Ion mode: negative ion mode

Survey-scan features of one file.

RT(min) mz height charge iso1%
4.92 433.109 3.7e1 - -
4.92 1058.148 3.6e1 - -
4.92 1356.270 3.2e1 - -
4.92 1093.276 2.8e1 - -
4.92 595.125 2.7e1 - -
4.92 121.027 2.0e1 - -
4.92 1468.096 1.8e1 - -
4.92 532.132 1.0e1 - -
4.93 823.297 4.6e1 - -
4.93 747.046 4.4e1 - -
4.93 1076.119 3.2e1 - -
4.93 153.053 2.3e1 - -
4.93 456.996 1.9e1 - -
4.93 781.038 1.4e1 - -
4.93 1080.137 1.1e1 - -
4.93 189.049 1.1e1 - -
4.94 766.036 2.0e1 - -
4.94 700.108 1.7e1 - -
4.94 351.153 1.3e1 - -
4.95 768.021 3.7e1 - -
4.95 263.058 2.3e1 - -
4.96 455.040 4.1e1 - -
4.96 971.149 3.5e1 - -
4.96 970.143 3.2e1 - -
4.96 358.024 1.4e1 - -
4.96 754.240 1.4e1 - -
4.97 392.986 4.6e1 - -
4.97 1096.092 3.0e1 1 77
4.98 1129.060 2.4e1 - -
4.98 1466.129 2.2e1 - -
4.98 349.000 2.0e1 - -
4.98 1110.079 1.7e1 - -
4.99 116.006 3.7e1 - -
4.99 203.069 2.3e1 - -
4.99 1408.183 2.1e1 - -
4.99 1077.152 1.6e1 - -
4.99 772.027 1.5e1 - -
5.00 699.114 4.1e1 - -
5.00 143.951 4.1e1 - -
5.00 723.126 3.6e1 - -
5.00 342.109 2.9e1 - -
5.00 526.993 2.1e1 - -
5.00 804.974 1.2e1 - -
5.01 720.071 1.9e1 - -
5.01 437.983 1.7e1 - -
5.01 187.940 3.9e1 - -
5.01 231.931 3.1e1 - -
5.01 429.109 2.5e1 - -
5.02 137.009 4.5e1 - -
5.02 464.950 1.5e1 - -
5.02 393.993 1.1e1 - -
5.02 117.923 7.1e0 - -
5.03 389.117 4.9e1 - -
5.03 524.993 1.4e1 - -
5.03 607.146 9.1e0 - -
5.05 480.064 9.1e0 - -
5.06 134.012 1.0e1 - -
5.06 931.237 9.8e0 - -
5.07 754.213 3.5e1 - -
5.07 102.947 2.1e1 - -
5.07 222.056 4.1e1 - -
5.07 520.191 2.1e1 - -
5.07 390.130 1.8e1 - -
5.07 1093.320 1.3e1 - -
5.08 505.119 2.2e1 - -
5.08 193.047 1.6e1 - -
5.09 695.131 2.2e1 - -
5.09 208.032 1.6e1 - -
5.09 193.052 1.0e1 - -
5.10 119.047 4.4e1 - -
5.11 416.108 3.4e1 - -
5.11 163.039 2.4e1 - -
5.11 178.975 1.0e1 - -
5.12 262.965 8.2e0 - -
5.13 427.196 2.7e1 - -
5.13 591.160 2.7e1 - -
5.13 532.086 2.2e1 - -
5.14 656.087 2.3e1 - -
5.14 615.204 1.7e1 - -
5.14 102.950 1.5e1 - -
5.14 146.937 1.2e1 - -
5.15 257.129 3.5e1 - -
5.15 711.141 1.4e1 - -
5.15 103.917 1.1e1 - -
5.16 122.061 9.1e0 - -
5.16 338.066 8.4e0 - -
5.16 117.933 7.1e0 - -
5.17 823.292 2.9e1 - -
5.17 676.107 5.1e0 - -
5.18 206.973 1.6e1 - -
5.18 174.871 5.1e0 - -
5.19 439.151 3.8e1 - -
5.19 434.042 2.7e1 - -
5.19 103.921 1.2e1 - -
5.19 161.044 9.1e0 - -
5.20 807.313 1.3e1 - -
5.21 178.971 1.2e1 - -
5.21 115.921 1.2e1 - -
5.21 112.988 9.8e0 - -
5.21 492.106 6.1e0 - -
5.22 183.011 1.7e1 - -
5.22 981.308 9.1e0 - -
5.23 775.265 5.1e0 - -
5.24 102.946 1.4e1 - -
5.24 399.164 1.0e1 - -
5.24 919.263 6.1e0 - -
5.25 162.983 9.5e0 - -
5.25 665.132 9.1e0 - -
5.26 809.276 7.1e0 - -
5.27 121.027 3.8e1 - -
5.27 416.097 2.6e1 - -
5.28 807.289 3.3e1 - -
5.28 435.048 1.1e1 - -
5.29 925.174 2.5e1 - -
5.29 947.143 2.0e1 - -
5.29 949.160 1.3e1 - -
5.29 791.233 1.1e1 - -
5.30 576.995 4.3e1 - -
5.30 414.080 2.5e1 - -
5.30 558.204 1.2e1 - -
5.30 530.092 9.1e0 - -
5.31 782.281 1.7e1 - -
5.31 224.061 1.2e1 - -
5.31 536.015 7.8e0 - -
5.32 623.146 2.9e1 - -
5.32 420.131 2.7e1 - -
5.33 759.254 2.5e1 - -
5.33 178.972 8.1e0 - -
5.33 870.253 5.1e0 - -
5.34 797.283 2.0e1 - -
5.34 761.249 1.8e1 - -
5.34 235.096 4.5e1 - -
5.34 823.300 3.0e1 - -
5.34 102.948 1.9e1 - -
5.34 503.153 9.1e0 - -
5.34 115.001 6.1e0 - -
5.35 558.216 3.7e1 - -
5.35 805.237 7.5e0 - -
5.36 875.239 2.0e1 1 45
5.36 103.916 9.7e0 - -
5.37 901.247 1.3e1 - -
5.37 112.989 5.1e0 - -
5.39 137.010 4.8e1 - -
5.39 162.986 1.2e1 - -
5.39 887.308 1.1e1 - -
5.39 386.139 9.1e0 - -
5.40 469.183 1.7e1 - -
5.40 134.987 1.4e1 - -
5.40 759.241 1.9e1 - -
5.40 135.111 1.0e1 - -
5.41 178.977 1.2e1 - -
5.41 735.084 6.1e0 - -
5.42 179.103 3.0e1 - -
5.42 133.012 2.5e1 - -
5.42 639.131 1.0e1 - -
5.43 690.089 4.7e1 - -
5.43 385.144 4.2e1 - -
5.43 731.055 1.9e1 - -
5.43 679.137 1.9e1 - -
5.44 501.156 3.4e1 - -
5.44 693.086 2.2e1 - -
5.44 103.921 1.3e1 - -
5.45 853.017 1.3e1 - -
5.45 145.932 8.9e0 - -
5.45 870.302 4.4e0 - -
5.45 427.099 2.3e1 - -
5.45 760.231 1.6e1 - -
5.45 728.047 1.1e1 - -
5.45 178.844 5.1e0 - -
5.46 146.945 9.7e0 - -
5.46 665.129 8.1e0 - -
5.47 681.364 2.3e1 - -
5.47 536.302 8.3e0 - -
5.48 503.177 9.1e0 - -
5.48 295.081 7.1e0 - -
5.49 623.158 1.3e1 - -
5.50 679.126 1.9e1 - -
5.50 358.024 7.1e0 - -
5.51 789.234 2.0e1 - -
5.52 183.012 1.8e1 - -
5.52 665.096 7.1e0 - -
5.53 825.302 2.1e1 - -
5.53 457.244 5.1e0 - -
5.54 578.160 1.5e1 - -
5.54 127.871 7.4e0 - -
5.55 760.230 9.1e0 - -
5.55 122.058 7.1e0 - -
5.55 1052.333 5.1e0 - -
5.56 593.177 1.8e1 - -
5.56 537.311 1.2e1 - -
5.56 561.118 6.1e0 - -
5.56 757.237 3.4e1 - -
5.56 839.330 6.1e0 - -
5.57 725.100 4.1e0 - -
5.58 519.310 5.6e0 - -
5.59 103.918 1.1e1 - -
5.60 490.091 3.7e1 - -
5.60 758.229 1.8e1 - -
5.60 471.173 1.2e1 - -
5.61 543.185 7.1e0 - -
5.62 837.326 1.4e1 - -
5.63 118.991 5.8e0 - -
5.64 134.985 1.0e1 - -
5.64 779.273 6.1e0 1 67
5.66 181.121 2.1e1 - -
5.66 486.078 1.8e1 - -
5.67 100.934 9.1e0 - -
5.67 173.871 9.1e0 - -
5.67 746.247 5.1e0 - -
5.67 809.303 7.1e0 - -
5.69 543.163 4.7e1 - -
5.69 521.329 2.3e1 - -
5.69 207.100 1.5e1 - -
5.69 125.874 1.1e1 - -
5.71 555.059 5.1e0 - -
5.71 755.254 5.1e0 - -
5.72 777.275 1.2e1 - -
5.72 546.089 9.1e0 - -
5.73 173.867 1.1e1 - -
5.73 737.096 4.7e1 1 28
5.73 112.986 1.4e1 - -
5.73 776.310 1.4e1 - -
5.73 494.098 1.4e1 - -
5.73 100.931 1.2e1 - -
5.73 183.019 1.2e1 - -
5.73 554.101 8.1e0 - -
5.74 368.092 1.6e1 - -
5.74 385.137 1.6e1 - -
5.74 695.096 1.3e1 - -
5.74 727.078 1.2e1 - -
5.74 786.064 8.1e0 - -
5.74 118.987 7.1e0 - -
5.74 589.159 5.1e0 - -
5.75 795.314 1.3e1 - -
5.75 619.308 1.1e1 - -
5.75 640.041 9.4e0 - -
5.75 600.234 6.1e0 - -
5.75 658.096 5.1e0 - -
5.75 164.048 5.1e0 - -
5.75 817.244 5.1e0 - -
5.75 352.857 4.1e0 - -
5.76 1237.271 9.1e0 - -
5.77 693.076 2.1e1 - -
5.77 823.272 1.2e1 - -
5.77 694.125 1.1e1 - -
5.77 134.984 1.0e1 - -
5.77 657.083 5.6e0 - -
5.78 808.296 4.9e1 - -
5.78 763.301 2.5e1 - -
5.78 786.053 9.1e0 - -
5.78 125.877 1.0e1 - -
5.78 698.099 6.1e0 - -
5.80 678.137 1.5e1 - -
5.80 623.168 6.1e0 - -
5.82 779.285 2.6e1 - -
5.82 521.329 2.4e1 - -
5.82 758.229 9.2e0 - -
5.82 127.868 6.1e0 - -
5.82 608.129 5.1e0 - -
5.83 554.097 1.3e1 - -
5.83 115.005 5.1e0 - -
5.84 183.010 1.5e1 - -
5.84 730.053 1.2e1 - -
5.84 117.924 9.1e0 - -
5.84 100.928 8.1e0 - -
5.85 115.920 1.4e1 - -
5.85 520.042 9.1e0 - -
5.86 523.336 2.5e1 - -
5.86 134.987 1.3e1 - -
5.86 466.096 1.1e1 - -
5.86 763.305 8.1e0 - -
5.87 465.111 2.2e1 - -
5.87 162.984 1.6e1 - -
5.89 123.901 4.1e0 - -
5.89 563.144 4.1e0 - -
5.89 602.198 3.0e0 - -
5.89 102.949 2.2e1 - -
5.89 145.933 6.1e0 - -
5.90 133.016 1.2e1 - -
5.90 125.868 1.0e1 - -
5.90 593.124 1.0e1 - -
5.90 103.916 9.4e0 - -
5.91 146.938 1.5e1 - -
5.91 765.411 1.0e1 - -
5.91 779.305 8.1e0 - -
5.92 137.008 4.9e1 - -
5.92 522.352 7.1e0 - -
5.93 678.128 1.3e1 - -
5.94 521.332 3.7e1 - -
5.94 520.314 1.6e1 - -
5.95 591.016 3.0e1 - -
5.95 508.095 1.6e1 - -
5.96 835.330 4.1e1 - -
5.96 530.017 1.8e1 - -
5.96 462.101 1.6e1 - -
5.97 835.342 4.4e1 - -
5.98 874.257 4.8e1 1 71
5.98 481.112 4.6e1 - -
5.98 571.028 4.1e1 - -
5.98 496.088 3.4e1 - -
5.98 602.971 3.1e1 - -
5.98 592.163 2.4e1 - -
5.98 477.480 2.0e1 - -
5.98 1122.359 1.9e1 - -
5.98 1313.466 1.7e1 - -
5.98 531.018 1.6e1 - -
5.98 311.927 1.3e1 - -
5.99 444.097 3.6e1 - -
5.99 1012.124 3.6e1 1 75
5.99 226.874 3.1e1 - -
5.99 579.023 2.7e1 - -
5.99 1059.110 2.5e1 - -
5.99 519.075 1.7e1 - -
5.99 549.030 1.7e1 - -
5.99 184.863 1.2e1 - -
5.99 1089.081 1.0e1 - -
6.00 518.085 4.4e1 - -
6.00 290.987 2.8e1 - -
6.00 523.012 2.7e1 - -
6.00 1312.439 2.6e1 - -
6.00 1048.101 2.2e1 - -
6.00 508.081 2.2e1 - -
6.00 1014.152 1.5e1 - -
6.00 152.895 2.9e1 - -
6.00 1105.097 2.7e1 - -
6.00 565.000 2.2e1 - -
6.00 564.071 2.0e1 - -
6.00 981.167 1.9e1 - -
6.00 179.886 1.9e1 - -
6.00 1060.062 1.3e1 - -
6.01 226.877 4.1e1 - -
6.01 1042.106 2.1e1 - -
6.01 609.964 1.7e1 - -
6.01 1502.257 1.6e1 - -
6.02 353.105 3.3e1 - -
6.02 477.658 2.0e1 - -
6.02 1015.142 1.6e1 - -
6.02 701.970 1.6e1 - -
6.02 1004.382 1.2e1 - -
6.02 1155.252 1.1e1 - -
6.02 973.189 6.7e0 - -
6.03 481.119 4.8e1 - -
6.03 691.949 3.3e1 - -
6.03 613.981 2.7e1 - -
6.03 345.908 1.8e1 - -
6.03 210.897 1.5e1 - -
6.04 518.077 4.1e1 - -
6.04 1024.129 2.5e1 - -
6.04 449.059 2.2e1 - -
6.04 587.048 9.1e0 - -
6.04 717.085 6.1e0 - -
6.05 572.046 2.9e1 - -
6.05 600.970 2.7e1 - -
6.05 341.102 2.0e1 - -
6.05 498.098 1.0e1 - -
6.06 371.109 2.2e1 - -
6.06 624.986 2.0e1 - -
6.06 635.009 1.0e1 - -
6.06 430.115 4.8e1 - -
6.06 564.990 1.5e1 - -
6.06 593.155 1.5e1 - -
6.07 495.103 4.8e1 - -
6.07 678.143 1.3e1 - -
6.07 522.323 8.5e0 - -
6.08 591.012 4.2e1 1 36
6.09 223.057 1.9e1 - -
6.09 765.368 1.1e1 - -
6.09 221.119 5.2e0 - -
6.11 225.111 2.0e1 - -
6.11 127.871 5.1e0 - -
6.11 207.100 3.0e0 - -
6.12 181.123 1.1e1 - -
6.12 133.015 7.1e0 - -
6.12 144.917 4.1e0 - -
6.13 100.932 1.1e1 - -
6.14 521.318 2.3e1 - -
6.14 563.329 1.5e1 - -
6.15 125.875 1.3e1 - -
6.15 726.028 6.1e0 - -
6.16 959.299 6.1e0 - -
6.16 593.012 5.1e0 - -
6.17 442.125 5.1e0 - -
6.18 822.329 1.4e1 - -
6.18 162.982 1.3e1 - -
6.18 607.383 1.2e1 - -
6.20 821.314 3.1e1 - -
6.20 117.926 1.6e1 - -
6.21 134.989 9.1e0 - -
6.22 102.947 2.1e1 - -
6.22 183.016 1.7e1 - -
6.22 112.985 9.1e0 - -
6.22 608.373 8.1e0 - -
6.22 162.836 4.1e0 - -
6.23 145.932 1.0e1 - -
6.24 137.008 4.3e1 - -
6.24 118.989 6.1e0 - -
6.25 178.981 9.4e0 - -
6.27 127.876 9.5e0 - -
6.28 520.308 2.4e1 - -
6.28 662.221 5.1e0 - -
